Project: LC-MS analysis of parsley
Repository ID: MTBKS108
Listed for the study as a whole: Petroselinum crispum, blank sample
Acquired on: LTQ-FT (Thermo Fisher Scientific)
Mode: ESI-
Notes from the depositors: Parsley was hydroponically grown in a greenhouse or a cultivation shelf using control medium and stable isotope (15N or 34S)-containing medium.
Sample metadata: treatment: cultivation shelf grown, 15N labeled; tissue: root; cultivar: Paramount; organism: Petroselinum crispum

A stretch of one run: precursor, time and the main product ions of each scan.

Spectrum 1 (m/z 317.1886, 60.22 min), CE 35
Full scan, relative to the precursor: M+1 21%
219.1422 [999] | 221.2212 [70] | 233.1915 [562] | 289.3397 [22] | 299.2998 [123]

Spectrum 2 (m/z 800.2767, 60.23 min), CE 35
378.2867 [178] | 379.2742 [116] | 456.4167 [140] | 489.3962 [109] | 490.2716 [375] | 491.3379 [117] | 507.3082 [178] | 508.2421 [639] | 509.2162 [240] | 669.3062 [124] | 670.5037 [173] | 678.2852 [97] | 748.4310 [311] | 755.4684 [124] | 765.0689 [107] | 766.3172 [477] | 781.4608 [464] | 782.3489 [999]

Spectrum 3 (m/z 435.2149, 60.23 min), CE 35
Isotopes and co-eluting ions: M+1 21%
240.9057 [114] | 271.1706 [285] | 272.1324 [122] | 286.1095 [60] | 297.2794 [194] | 298.1288 [36] | 317.2159 [352] | 318.2849 [999] | 341.2837 [345] | 342.2221 [194] | 359.3126 [33] | 366.1879 [90] | 373.2489 [49] | 392.2253 [65] | 399.2858 [89] | 400.2196 [107] | 417.3163 [549] | 418.3814 [262]

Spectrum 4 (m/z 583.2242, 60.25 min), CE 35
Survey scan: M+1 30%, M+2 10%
181.0592 [37] | 255.0813 [22] | 257.0100 [151] | 273.1153 [23] | 275.0582 [164] | 291.1621 [91] | 307.2781 [92] | 308.0704 [65] | 309.1014 [999] | 469.2444 [33] | 565.2465 [92]

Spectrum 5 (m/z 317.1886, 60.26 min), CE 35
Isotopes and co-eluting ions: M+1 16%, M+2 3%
219.1283 [999] | 221.2397 [79] | 233.1819 [568] | 299.2584 [84]

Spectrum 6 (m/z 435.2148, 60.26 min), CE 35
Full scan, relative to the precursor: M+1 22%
241.0130 [55] | 255.2365 [100] | 271.2794 [186] | 272.1224 [161] | 281.3517 [57] | 285.9389 [61] | 297.2156 [110] | 298.2877 [91] | 317.2970 [300] | 318.2880 [999] | 341.2772 [289] | 342.2736 [126] | 366.3280 [103] | 373.2117 [69] | 399.3914 [54] | 400.2412 [64] | 417.3312 [471] | 418.3902 [250]

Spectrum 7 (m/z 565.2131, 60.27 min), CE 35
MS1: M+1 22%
180.8785 [150] | 212.9944 [119] | 257.0315 [645] | 269.1629 [38] | 274.0997 [37] | 275.2218 [999] | 289.2455 [150] | 359.2620 [34] | 417.2636 [51] | 433.3246 [39] | 435.2602 [119] | 443.4013 [39] | 469.4442 [93] | 487.3371 [311] | 513.3519 [50] | 520.6826 [38] | 521.3882 [249] | 547.2637 [365]

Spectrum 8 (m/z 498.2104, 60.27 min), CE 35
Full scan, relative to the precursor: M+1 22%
317.2166 [436] | 329.3910 [25] | 417.3319 [32] | 435.0501 [999] | 437.4821 [40] | 443.8401 [24] | 451.3954 [61] | 452.5129 [39] | 453.7495 [44] | 454.3984 [34] | 461.9493 [69] | 479.5430 [59]

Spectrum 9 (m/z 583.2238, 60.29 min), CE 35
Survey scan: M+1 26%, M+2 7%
180.9576 [35] | 213.2446 [27] | 257.0652 [102] | 275.1620 [104] | 291.1945 [67] | 307.1181 [56] | 308.0848 [46] | 309.1844 [999] | 469.3939 [25] | 565.2692 [53]

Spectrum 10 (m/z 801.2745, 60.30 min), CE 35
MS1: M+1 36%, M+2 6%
291.2076 [88] | 378.1631 [75] | 379.1721 [303] | 457.3371 [125] | 490.2292 [90] | 491.2917 [360] | 508.2157 [249] | 509.2063 [718] | 671.4110 [246] | 679.4902 [68] | 705.4304 [74] | 748.3135 [82] | 749.4134 [448] | 757.4677 [70] | 766.2567 [168] | 767.4191 [368] | 782.2972 [272] | 783.4329 [999]

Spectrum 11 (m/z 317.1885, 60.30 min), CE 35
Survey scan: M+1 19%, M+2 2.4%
94.9873 [23] | 219.1433 [999] | 221.1695 [57] | 233.1773 [582] | 299.3548 [73]

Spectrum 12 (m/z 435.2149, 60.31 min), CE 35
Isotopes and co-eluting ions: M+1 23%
241.0916 [79] | 271.1991 [384] | 272.1974 [85] | 281.3387 [63] | 286.1093 [139] | 287.2272 [79] | 297.2935 [275] | 317.2055 [465] | 318.3158 [632] | 341.2144 [659] | 342.3688 [205] | 365.3212 [75] | 373.2471 [186] | 374.2355 [75] | 399.3441 [247] | 400.2083 [67] | 417.2776 [999] | 418.3887 [410]

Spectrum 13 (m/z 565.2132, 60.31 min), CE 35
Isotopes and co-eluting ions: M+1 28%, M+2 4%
181.0839 [133] | 213.1863 [109] | 257.1891 [632] | 269.1053 [61] | 271.1837 [38] | 274.0948 [49] | 275.0602 [999] | 289.2929 [160] | 411.2815 [52] | 425.3250 [52] | 435.4673 [123] | 443.3854 [90] | 469.2971 [99] | 487.1935 [400] | 513.2913 [42] | 521.2295 [364] | 546.7488 [155] | 547.3613 [524]

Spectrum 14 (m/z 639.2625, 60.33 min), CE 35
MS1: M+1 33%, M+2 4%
217.1344 [21] | 329.2081 [54] | 347.3102 [130] | 363.2645 [76] | 380.2167 [112] | 381.2490 [999] | 595.4686 [21] | 621.5085 [37]

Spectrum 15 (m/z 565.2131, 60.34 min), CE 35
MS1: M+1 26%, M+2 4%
181.1122 [132] | 213.0462 [118] | 257.1622 [602] | 269.1089 [43] | 270.1487 [34] | 274.2255 [60] | 275.1124 [999] | 289.2535 [110] | 367.3312 [42] | 411.3804 [33] | 435.3486 [156] | 443.4517 [44] | 469.3838 [60] | 487.2768 [355] | 513.2847 [33] | 521.3005 [245] | 546.6226 [68] | 547.2857 [311]

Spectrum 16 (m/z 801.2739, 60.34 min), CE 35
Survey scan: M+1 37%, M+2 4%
291.0602 [96] | 309.1339 [94] | 327.2167 [77] | 379.2447 [328] | 457.2736 [100] | 490.0917 [121] | 491.2300 [374] | 508.4354 [323] | 509.3658 [693] | 670.7009 [82] | 671.4034 [215] | 679.3568 [78] | 748.3770 [118] | 749.4121 [416] | 766.4334 [175] | 767.3472 [410] | 782.3380 [261] | 783.3813 [999]

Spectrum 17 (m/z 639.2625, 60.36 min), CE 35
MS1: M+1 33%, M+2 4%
200.9919 [24] | 233.0338 [24] | 329.2461 [78] | 347.1619 [139] | 348.1603 [85] | 363.1611 [82] | 364.0844 [76] | 379.6727 [20] | 381.1183 [999] | 382.2414 [777] | 522.1542 [22] | 595.7869 [21] | 596.4926 [31] | 621.4808 [23] | 622.3762 [21]

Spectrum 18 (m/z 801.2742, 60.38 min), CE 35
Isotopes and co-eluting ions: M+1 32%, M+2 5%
291.1407 [91] | 309.1373 [74] | 327.2446 [117] | 379.2122 [327] | 447.2620 [71] | 457.2688 [110] | 490.2616 [116] | 491.2688 [272] | 508.2846 [158] | 509.2382 [771] | 671.3841 [250] | 748.3552 [104] | 749.4118 [441] | 757.4486 [99] | 766.6778 [90] | 767.5218 [280] | 782.3288 [268] | 783.4063 [999]

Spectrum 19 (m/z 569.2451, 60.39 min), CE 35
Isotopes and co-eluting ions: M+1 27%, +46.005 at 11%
181.0290 [39] | 213.1365 [27] | 257.1274 [167] | 275.1168 [150] | 291.1704 [64] | 308.3464 [76] | 309.1300 [999] | 551.2743 [71]

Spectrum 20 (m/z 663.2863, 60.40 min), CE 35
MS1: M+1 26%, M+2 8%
213.1537 [44] | 257.0585 [211] | 275.1211 [999] | 308.9734 [44] | 386.7524 [38] | 387.3874 [215] | 539.4076 [63] | 565.5696 [21] | 617.0660 [45] | 619.5815 [52] | 641.6013 [21] | 645.1454 [38]

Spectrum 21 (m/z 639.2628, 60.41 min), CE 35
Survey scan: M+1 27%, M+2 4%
217.1405 [26] | 329.1755 [61] | 346.4276 [27] | 347.1874 [102] | 363.1851 [65] | 380.3098 [218] | 381.2065 [999] | 621.3336 [44]

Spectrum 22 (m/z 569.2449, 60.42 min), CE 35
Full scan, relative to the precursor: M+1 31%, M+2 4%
181.0565 [39] | 213.0977 [51] | 257.0282 [151] | 275.2261 [121] | 291.2233 [45] | 308.3408 [93] | 309.2007 [999] | 439.2898 [20] | 551.2708 [56]

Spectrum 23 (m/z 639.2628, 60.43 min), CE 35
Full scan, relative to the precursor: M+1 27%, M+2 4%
217.1888 [25] | 233.1761 [23] | 329.1252 [38] | 347.1449 [127] | 348.2592 [45] | 363.1714 [33] | 364.2474 [48] | 381.1804 [999] | 382.2473 [535] | 562.5003 [30] | 596.4980 [26] | 621.4429 [49] | 622.4317 [49]

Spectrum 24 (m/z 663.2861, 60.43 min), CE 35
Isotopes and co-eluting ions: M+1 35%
213.1638 [56] | 257.1137 [145] | 275.0887 [999] | 309.0311 [58] | 387.2372 [344] | 533.4676 [41] | 617.1169 [55] | 645.1489 [29]

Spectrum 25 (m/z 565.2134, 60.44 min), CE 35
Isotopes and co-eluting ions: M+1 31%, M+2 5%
212.9814 [91] | 256.0768 [94] | 257.1284 [646] | 258.0900 [362] | 274.0840 [176] | 275.1085 [999] | 276.1740 [334] | 290.2460 [131] | 444.3639 [117] | 469.4178 [190] | 470.4138 [141] | 487.4665 [170] | 488.4135 [662] | 514.2150 [120] | 521.4212 [171] | 522.3727 [302] | 547.1578 [299] | 548.3499 [707]

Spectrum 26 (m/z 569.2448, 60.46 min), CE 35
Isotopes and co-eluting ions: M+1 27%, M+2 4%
181.1116 [39] | 213.1274 [38] | 257.0869 [200] | 275.1633 [126] | 291.1677 [49] | 308.3099 [175] | 309.1302 [999] | 439.3685 [29] | 551.3743 [38]

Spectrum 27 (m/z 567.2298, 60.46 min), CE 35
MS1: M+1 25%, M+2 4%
181.0645 [117] | 213.0938 [102] | 257.0110 [678] | 258.0273 [67] | 275.0606 [999] | 276.1852 [60] | 277.2956 [67] | 291.3088 [298] | 307.2016 [184] | 309.1650 [159] | 437.2997 [162] | 470.7229 [46] | 487.2112 [125] | 488.2755 [64] | 489.3735 [131] | 515.0765 [45] | 523.3719 [179] | 549.2730 [782]

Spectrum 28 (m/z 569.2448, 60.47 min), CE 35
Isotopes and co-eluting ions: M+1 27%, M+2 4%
181.0704 [41] | 213.1084 [35] | 257.0198 [207] | 258.1285 [54] | 275.1262 [110] | 276.1468 [69] | 291.2504 [42] | 309.0839 [999] | 310.1406 [380] | 439.1917 [22] | 551.4393 [35] | 552.4299 [36]

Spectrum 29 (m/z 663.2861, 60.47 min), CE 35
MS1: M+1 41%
212.9650 [34] | 257.0862 [247] | 275.1914 [999] | 309.1200 [87] | 387.2957 [569] | 533.3544 [22] | 539.2615 [68] | 578.6262 [23] | 601.5721 [22] | 617.3142 [50] | 618.0143 [21] | 619.6182 [70] | 623.7239 [21] | 645.1478 [99]

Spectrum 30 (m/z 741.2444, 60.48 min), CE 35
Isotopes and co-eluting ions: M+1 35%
307.1743 [45] | 309.1895 [89] | 347.2325 [40] | 465.2007 [111] | 482.0016 [58] | 483.1733 [289] | 565.1809 [73] | 567.2631 [39] | 579.4154 [143] | 597.4286 [62] | 623.2498 [127] | 661.4486 [594] | 679.2565 [83] | 681.2764 [218] | 693.3034 [57] | 697.2946 [367] | 705.1198 [132] | 723.3702 [999]

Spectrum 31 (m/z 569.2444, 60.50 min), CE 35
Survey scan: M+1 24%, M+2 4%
181.0423 [48] | 213.0978 [32] | 257.0607 [210] | 258.1829 [62] | 275.1323 [161] | 276.1536 [41] | 291.0828 [59] | 292.1614 [26] | 309.1001 [999] | 310.2090 [467] | 439.4236 [22] | 440.2900 [24] | 551.3111 [43] | 552.2628 [35]

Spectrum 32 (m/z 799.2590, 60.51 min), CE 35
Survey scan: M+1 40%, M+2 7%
291.1638 [169] | 345.2031 [192] | 379.2347 [183] | 387.2148 [159] | 411.1636 [179] | 456.4386 [157] | 457.2993 [155] | 475.1635 [171] | 491.3099 [523] | 507.2643 [153] | 508.3002 [235] | 509.2040 [936] | 541.2083 [195] | 669.3674 [260] | 754.6505 [161] | 755.4706 [314] | 780.2186 [305] | 781.3477 [999]

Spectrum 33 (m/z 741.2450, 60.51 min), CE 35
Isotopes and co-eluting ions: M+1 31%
309.0902 [130] | 407.3065 [55] | 465.1732 [140] | 483.2419 [330] | 565.2552 [74] | 567.2064 [68] | 579.0876 [86] | 597.4355 [82] | 622.8383 [62] | 623.4700 [80] | 643.4402 [64] | 661.2790 [479] | 679.1961 [95] | 681.2066 [155] | 697.2936 [324] | 705.3384 [140] | 711.2147 [53] | 723.3563 [999]

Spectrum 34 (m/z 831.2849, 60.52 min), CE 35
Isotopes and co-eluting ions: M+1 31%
309.2067 [42] | 327.1953 [34] | 457.3398 [35] | 475.3138 [72] | 491.3549 [49] | 508.5502 [43] | 509.2512 [175] | 753.4493 [37] | 754.4946 [45] | 755.4673 [70] | 780.6805 [36] | 781.4474 [184] | 785.1466 [39] | 787.2787 [209] | 797.2630 [48] | 798.3284 [141] | 799.3155 [999] | 813.2890 [282]

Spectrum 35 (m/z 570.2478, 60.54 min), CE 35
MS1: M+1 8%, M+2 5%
181.0644 [38] | 213.0411 [38] | 257.0715 [180] | 258.0623 [58] | 275.1080 [121] | 276.1693 [43] | 291.2126 [54] | 309.0965 [999] | 310.1993 [308] | 439.2153 [28] | 551.3193 [46] | 552.3895 [41]

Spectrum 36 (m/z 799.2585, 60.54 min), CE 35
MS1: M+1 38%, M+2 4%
257.1731 [222] | 327.1582 [198] | 379.1675 [155] | 387.2474 [117] | 411.1259 [120] | 457.2328 [198] | 475.2654 [130] | 491.2894 [397] | 508.2485 [233] | 509.2145 [831] | 669.3599 [288] | 703.4679 [132] | 721.4862 [137] | 737.3871 [134] | 754.3409 [116] | 755.4009 [401] | 780.3389 [298] | 781.4128 [999]

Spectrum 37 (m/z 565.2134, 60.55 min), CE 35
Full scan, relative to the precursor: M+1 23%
192.9968 [92] | 213.1308 [142] | 239.0116 [87] | 257.0932 [797] | 273.1932 [92] | 275.1165 [999] | 291.2307 [356] | 307.0988 [159] | 309.1635 [256] | 325.3309 [96] | 329.0576 [164] | 355.1072 [101] | 489.3873 [95] | 520.4131 [102] | 523.3138 [155] | 544.7470 [157] | 548.5186 [93] | 549.2927 [479]

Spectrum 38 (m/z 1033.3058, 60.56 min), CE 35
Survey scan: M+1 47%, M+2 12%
644.2847 [27] | 645.3320 [49] | 723.2749 [54] | 739.4233 [21] | 741.2809 [79] | 756.1255 [23] | 757.3240 [125] | 774.4597 [336] | 775.2536 [999] | 971.5117 [21] | 988.6960 [21] | 989.4607 [87] | 1014.9119 [34] | 1015.6432 [33]

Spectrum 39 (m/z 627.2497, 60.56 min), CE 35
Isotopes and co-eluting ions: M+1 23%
212.8317 [22] | 257.0791 [120] | 275.1957 [49] | 290.9601 [76] | 309.0605 [999] | 350.3332 [24] | 367.1004 [26] | 368.2650 [31] | 465.3303 [22] | 531.0098 [48] | 563.3030 [30] | 564.2959 [25] | 565.4144 [21] | 583.3713 [25] | 605.9699 [27] | 608.1860 [46] | 609.3282 [49]

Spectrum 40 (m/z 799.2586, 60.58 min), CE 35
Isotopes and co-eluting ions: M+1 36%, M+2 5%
257.0148 [256] | 323.2369 [177] | 327.2614 [176] | 345.1820 [138] | 413.2168 [131] | 421.2743 [152] | 447.1180 [229] | 457.3077 [294] | 475.2025 [250] | 491.2149 [456] | 508.2935 [295] | 509.3251 [999] | 669.3922 [253] | 737.3813 [148] | 754.5349 [150] | 755.4586 [610] | 780.6587 [698] | 781.4931 [802]

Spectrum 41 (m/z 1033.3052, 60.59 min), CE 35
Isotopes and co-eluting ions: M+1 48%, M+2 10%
645.3259 [48] | 723.3297 [40] | 741.2413 [67] | 756.2866 [35] | 757.2832 [141] | 774.2246 [188] | 775.3276 [999] | 971.4680 [26] | 989.4130 [94] | 1015.3290 [88]

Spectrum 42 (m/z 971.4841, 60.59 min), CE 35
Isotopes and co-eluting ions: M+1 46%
423.4348 [146] | 451.2941 [85] | 453.5156 [175] | 469.5535 [458] | 471.5329 [255] | 539.4705 [361] | 553.7108 [48] | 585.4482 [174] | 603.7203 [47] | 611.4545 [301] | 629.4834 [999] | 729.4979 [169] | 747.6486 [431] | 765.5941 [44] | 809.5687 [296] | 909.3628 [86] | 909.9796 [86] | 953.5137 [299]

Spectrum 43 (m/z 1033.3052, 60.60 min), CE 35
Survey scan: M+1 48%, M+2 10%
645.2049 [51] | 646.2304 [25] | 723.3295 [51] | 741.2839 [86] | 742.3107 [50] | 757.2493 [117] | 758.2769 [83] | 774.5984 [77] | 775.2618 [999] | 776.2940 [600] | 971.4814 [24] | 972.4434 [25] | 989.3782 [81] | 990.4625 [86] | 1015.2708 [49] | 1016.2751 [59]

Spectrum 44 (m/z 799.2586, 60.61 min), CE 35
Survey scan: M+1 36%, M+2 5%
257.1601 [95] | 327.2098 [150] | 379.2628 [100] | 387.3220 [105] | 457.1705 [283] | 475.3298 [114] | 491.2089 [397] | 507.2506 [90] | 509.1166 [999] | 510.1746 [110] | 581.2448 [86] | 669.2814 [225] | 721.4602 [108] | 737.3898 [89] | 755.3535 [308] | 756.2978 [214] | 781.3010 [999] | 782.4005 [319]

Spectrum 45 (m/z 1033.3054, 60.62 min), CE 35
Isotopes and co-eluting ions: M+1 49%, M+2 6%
611.1804 [22] | 645.3017 [54] | 723.1720 [53] | 740.3800 [33] | 741.3372 [69] | 756.2363 [48] | 757.2125 [149] | 773.5367 [31] | 774.4283 [488] | 775.2534 [999] | 971.3308 [38] | 988.4468 [29] | 989.4788 [117] | 1014.3286 [23] | 1015.3872 [79]

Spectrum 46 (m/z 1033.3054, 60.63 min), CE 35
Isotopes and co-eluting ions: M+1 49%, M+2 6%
645.1805 [37] | 723.2201 [41] | 741.3215 [79] | 742.3462 [24] | 757.2084 [112] | 758.3273 [53] | 775.2058 [999] | 776.3162 [381] | 971.4907 [22] | 972.4668 [22] | 989.3491 [67] | 990.4785 [56] | 1015.3108 [75] | 1016.4336 [45]

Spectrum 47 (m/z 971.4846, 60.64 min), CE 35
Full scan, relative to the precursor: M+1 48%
423.4841 [183] | 451.4279 [125] | 469.4037 [455] | 471.5406 [208] | 539.4107 [389] | 567.5233 [70] | 585.5486 [128] | 603.6982 [69] | 611.2995 [308] | 629.4988 [999] | 647.7172 [44] | 729.5640 [46] | 747.4559 [235] | 791.6647 [54] | 809.5310 [159] | 909.4590 [42] | 927.5193 [48] | 953.5103 [273]

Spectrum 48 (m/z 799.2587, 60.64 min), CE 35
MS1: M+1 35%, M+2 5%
257.1533 [122] | 345.2433 [155] | 379.2819 [135] | 421.3255 [103] | 439.2825 [108] | 457.2664 [219] | 475.2103 [233] | 491.2537 [351] | 492.3445 [133] | 509.1106 [999] | 510.3243 [158] | 669.3050 [202] | 721.3273 [142] | 737.3853 [144] | 755.4145 [350] | 756.3943 [233] | 781.2715 [874] | 782.2902 [455]

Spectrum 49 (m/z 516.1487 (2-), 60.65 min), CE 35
354.5986 [88] | 370.0844 [180] | 378.3583 [68] | 387.1486 [999] | 444.4889 [91] | 461.4441 [59] | 469.2092 [80] | 470.4424 [76] | 474.1092 [70] | 480.2922 [58] | 483.3876 [252] | 489.8697 [57] | 490.5972 [59] | 494.0637 [92] | 498.1896 [135] | 775.1837 [85] | 902.5186 [74] | 903.4310 [85]

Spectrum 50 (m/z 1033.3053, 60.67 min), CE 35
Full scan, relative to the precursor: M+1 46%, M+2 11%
645.2001 [52] | 723.3146 [46] | 724.3671 [22] | 741.3386 [89] | 742.3976 [26] | 757.2316 [130] | 758.2657 [40] | 774.3425 [65] | 775.2825 [999] | 776.3823 [400] | 989.4037 [88] | 990.4580 [71] | 1015.3615 [51] | 1016.2817 [50]

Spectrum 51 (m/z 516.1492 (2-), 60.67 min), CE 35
370.1533 [114] | 378.0765 [28] | 387.1614 [999] | 435.3419 [33] | 461.2556 [69] | 468.3744 [35] | 469.3782 [24] | 474.3035 [64] | 476.9582 [43] | 480.2215 [24] | 483.1778 [283] | 484.3010 [33] | 490.2403 [77] | 494.1760 [170] | 497.9847 [24] | 499.1826 [71] | 507.0945 [60] | 869.3781 [30]

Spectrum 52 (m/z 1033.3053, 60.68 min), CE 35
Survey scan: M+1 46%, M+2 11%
646.2601 [50] | 724.1863 [46] | 725.2473 [54] | 741.2079 [43] | 742.3485 [57] | 743.3395 [67] | 757.1729 [109] | 758.1801 [111] | 759.1592 [142] | 774.6635 [46] | 775.2866 [451] | 776.2698 [946] | 777.2633 [999] | 972.6565 [47] | 990.3818 [109] | 991.3824 [124] | 1016.3496 [107] | 1017.4087 [113]

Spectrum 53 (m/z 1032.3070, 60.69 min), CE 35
644.1919 [55] | 722.2935 [44] | 740.4069 [46] | 756.2644 [188] | 773.2897 [87] | 774.2289 [999] | 970.2927 [33] | 988.3843 [121] | 1014.2278 [97]

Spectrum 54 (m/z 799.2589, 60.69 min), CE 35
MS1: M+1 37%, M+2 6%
257.1275 [141] | 323.2199 [139] | 327.1240 [145] | 345.2217 [164] | 379.2743 [236] | 387.2375 [109] | 457.3198 [190] | 475.1860 [294] | 491.2810 [277] | 509.2336 [928] | 510.1980 [185] | 669.1787 [228] | 721.3624 [135] | 737.3084 [118] | 755.3083 [606] | 756.3952 [296] | 781.3047 [999] | 782.3570 [373]

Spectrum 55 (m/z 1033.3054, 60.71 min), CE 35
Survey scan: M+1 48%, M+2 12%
645.3049 [28] | 646.3683 [36] | 723.1444 [25] | 724.3298 [43] | 741.2671 [36] | 742.2723 [68] | 743.2523 [45] | 757.1898 [79] | 758.1703 [123] | 759.2913 [57] | 775.2363 [556] | 776.2737 [999] | 777.2401 [373] | 972.4670 [32] | 990.2758 [115] | 991.3352 [67] | 1016.3210 [98] | 1017.4050 [35]

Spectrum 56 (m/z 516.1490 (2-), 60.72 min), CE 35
291.2740 [80] | 378.1812 [167] | 387.0314 [999] | 428.2067 [58] | 452.0826 [68] | 455.2515 [72] | 461.2336 [68] | 465.0548 [60] | 468.1791 [128] | 469.4108 [147] | 474.3339 [159] | 477.3550 [93] | 483.2750 [441] | 494.0196 [162] | 499.3113 [278] | 507.1414 [252] | 741.2337 [129] | 903.4192 [169]

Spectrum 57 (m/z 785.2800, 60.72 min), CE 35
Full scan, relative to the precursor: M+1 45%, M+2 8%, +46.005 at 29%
291.2198 [186] | 309.2830 [85] | 327.1463 [81] | 379.2980 [393] | 447.2681 [71] | 457.2934 [163] | 465.2914 [77] | 491.1281 [425] | 508.2109 [151] | 509.2231 [523] | 654.5185 [76] | 655.3057 [331] | 732.8643 [97] | 733.5861 [71] | 750.8254 [98] | 751.5234 [113] | 766.7861 [706] | 767.4089 [999]

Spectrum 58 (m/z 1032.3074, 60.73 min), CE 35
644.2305 [30] | 722.1765 [34] | 740.1895 [56] | 756.2198 [75] | 774.1696 [999] | 878.1340 [27] | 970.4817 [23] | 988.4636 [87] | 1014.2629 [53]

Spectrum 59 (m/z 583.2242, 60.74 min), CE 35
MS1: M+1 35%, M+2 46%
229.0101 [31] | 255.1118 [57] | 257.1416 [78] | 263.1447 [55] | 275.0338 [204] | 291.2516 [66] | 307.1782 [160] | 309.2084 [222] | 359.3711 [53] | 391.6866 [35] | 469.4800 [70] | 487.3466 [578] | 520.3680 [36] | 521.3026 [336] | 537.4051 [65] | 539.3594 [999] | 547.0976 [44] | 565.3040 [434]

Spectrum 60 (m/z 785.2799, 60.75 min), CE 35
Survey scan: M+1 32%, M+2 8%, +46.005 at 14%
257.0508 [79] | 291.0948 [119] | 309.2004 [103] | 379.1741 [378] | 447.2608 [88] | 457.3525 [127] | 473.2903 [76] | 475.3823 [109] | 490.1436 [95] | 491.2892 [325] | 508.2220 [149] | 509.2990 [635] | 655.4555 [291] | 733.3385 [192] | 741.3146 [122] | 751.3943 [160] | 766.5179 [294] | 767.3713 [999]

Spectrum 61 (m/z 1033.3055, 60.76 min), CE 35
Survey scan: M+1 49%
645.1746 [43] | 646.2806 [43] | 724.2208 [33] | 741.4038 [53] | 742.3547 [69] | 757.2898 [86] | 758.3177 [146] | 759.2250 [110] | 774.5272 [42] | 775.2539 [538] | 776.2483 [999] | 777.3087 [707] | 972.3997 [32] | 973.4899 [32] | 990.3934 [138] | 991.4189 [101] | 1016.3662 [100] | 1017.4309 [105]

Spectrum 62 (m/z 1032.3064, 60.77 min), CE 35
644.1499 [26] | 722.2255 [37] | 740.2906 [88] | 756.2775 [108] | 774.3051 [999] | 970.4116 [34] | 988.3663 [119] | 1014.2006 [80]

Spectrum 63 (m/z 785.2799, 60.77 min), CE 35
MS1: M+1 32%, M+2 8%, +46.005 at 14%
257.1176 [100] | 291.1066 [141] | 327.1852 [106] | 361.1344 [105] | 379.2463 [409] | 457.1952 [143] | 475.0844 [123] | 491.1724 [457] | 492.1790 [93] | 509.1697 [653] | 510.2037 [143] | 655.3948 [237] | 656.4326 [144] | 733.3190 [172] | 734.3588 [83] | 751.3193 [194] | 767.3145 [999] | 768.4492 [565]

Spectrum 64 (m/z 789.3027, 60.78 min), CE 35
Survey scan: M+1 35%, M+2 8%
257.1260 [39] | 275.1641 [60] | 291.1102 [57] | 309.1147 [756] | 315.1738 [126] | 323.0494 [24] | 431.0022 [20] | 493.9589 [25] | 509.3260 [60] | 531.2491 [24] | 563.3911 [238] | 607.1638 [50] | 621.3809 [29] | 625.1241 [31] | 639.3583 [999] | 757.1710 [254] | 770.5364 [54] | 771.3857 [94]

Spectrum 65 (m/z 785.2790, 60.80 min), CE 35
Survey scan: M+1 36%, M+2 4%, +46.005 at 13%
257.1421 [98] | 291.1931 [141] | 309.2178 [118] | 327.1595 [103] | 378.1141 [75] | 379.1567 [295] | 457.1545 [151] | 475.3318 [83] | 491.2607 [393] | 508.3702 [116] | 509.2514 [418] | 654.4002 [87] | 655.3922 [360] | 733.3834 [152] | 741.4926 [119] | 751.4717 [205] | 766.5442 [269] | 767.3624 [999]

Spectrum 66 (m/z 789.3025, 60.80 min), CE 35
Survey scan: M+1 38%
275.1099 [70] | 291.1469 [61] | 308.0549 [32] | 309.0820 [854] | 315.2906 [200] | 322.8774 [28] | 509.3929 [32] | 562.6613 [33] | 563.4631 [131] | 607.3477 [35] | 621.3351 [46] | 638.0954 [36] | 639.3129 [999] | 657.0629 [27] | 745.1292 [54] | 757.3300 [264] | 770.3360 [76] | 771.1990 [44]

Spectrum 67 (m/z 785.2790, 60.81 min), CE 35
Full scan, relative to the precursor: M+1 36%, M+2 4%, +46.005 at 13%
256.9849 [114] | 291.0281 [263] | 309.1453 [146] | 327.2359 [172] | 379.2070 [408] | 457.1773 [131] | 491.2263 [463] | 492.3021 [185] | 509.1283 [769] | 510.3083 [163] | 655.2280 [218] | 656.2686 [225] | 733.3469 [140] | 734.3586 [155] | 751.4443 [201] | 752.3692 [140] | 767.3417 [999] | 768.3110 [928]

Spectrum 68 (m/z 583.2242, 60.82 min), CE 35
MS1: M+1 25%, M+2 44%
255.0861 [29] | 256.9097 [29] | 263.1612 [45] | 275.2498 [144] | 291.1887 [36] | 307.2238 [146] | 309.1951 [267] | 411.2658 [86] | 419.4205 [33] | 469.3484 [94] | 486.7615 [53] | 487.4148 [340] | 505.4919 [112] | 513.3376 [37] | 521.2873 [394] | 538.5434 [75] | 539.2205 [999] | 565.3480 [312]

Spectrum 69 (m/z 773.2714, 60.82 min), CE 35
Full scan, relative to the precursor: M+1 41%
309.2028 [188] | 357.3252 [38] | 463.4860 [86] | 475.3018 [40] | 521.1991 [114] | 553.1642 [245] | 596.7874 [80] | 651.0863 [37] | 663.1169 [44] | 679.0997 [105] | 693.2136 [68] | 697.6015 [61] | 711.1119 [111] | 721.3901 [38] | 729.2724 [999] | 737.1362 [93] | 741.2140 [143] | 755.1055 [175]

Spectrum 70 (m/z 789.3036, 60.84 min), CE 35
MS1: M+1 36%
274.9245 [35] | 309.0738 [619] | 315.1938 [93] | 511.1972 [32] | 563.2739 [95] | 567.2655 [22] | 607.4089 [64] | 621.3083 [28] | 625.3869 [42] | 639.1837 [999] | 680.9322 [30] | 725.0254 [41] | 742.9823 [31] | 745.3755 [27] | 757.3228 [231] | 769.5250 [28] | 770.4297 [44] | 771.2054 [63]

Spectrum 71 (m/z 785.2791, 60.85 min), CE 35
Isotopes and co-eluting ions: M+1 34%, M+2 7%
257.0522 [163] | 291.0918 [121] | 327.2130 [130] | 379.2336 [301] | 457.2653 [158] | 491.2264 [395] | 492.3323 [228] | 509.2797 [680] | 510.3115 [330] | 655.3962 [203] | 656.4222 [276] | 689.3484 [122] | 733.1967 [127] | 734.4012 [216] | 751.2612 [148] | 752.5150 [186] | 767.3334 [541] | 768.3483 [999]

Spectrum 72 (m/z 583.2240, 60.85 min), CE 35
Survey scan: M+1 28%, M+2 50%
255.0750 [43] | 257.0897 [69] | 263.1168 [66] | 275.1612 [58] | 291.2750 [30] | 307.0712 [163] | 309.1508 [197] | 359.3110 [38] | 411.4430 [42] | 425.4041 [41] | 435.1606 [49] | 469.1010 [35] | 487.3209 [386] | 505.5417 [34] | 521.2169 [433] | 539.2280 [999] | 564.6292 [37] | 565.2665 [286]

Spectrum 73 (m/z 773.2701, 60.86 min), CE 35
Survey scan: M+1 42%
309.0956 [408] | 407.1564 [117] | 463.4001 [83] | 521.3521 [105] | 553.2709 [624] | 629.4962 [70] | 643.3757 [60] | 655.0781 [67] | 693.4894 [74] | 697.4923 [65] | 711.3106 [129] | 723.2536 [106] | 729.0812 [999] | 729.7089 [104] | 741.0963 [317] | 750.5779 [75] | 754.8977 [250] | 755.5337 [170]

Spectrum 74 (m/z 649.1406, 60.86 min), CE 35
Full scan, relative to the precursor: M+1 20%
275.1217 [52] | 276.3372 [29] | 319.1803 [38] | 331.1287 [39] | 450.9161 [37] | 467.4893 [35] | 468.2927 [46] | 471.5750 [42] | 477.2876 [62] | 510.7631 [31] | 563.4371 [54] | 570.9940 [32] | 603.3869 [76] | 604.5860 [144] | 605.3594 [999] | 618.5230 [34] | 626.8708 [80] | 631.5456 [122]
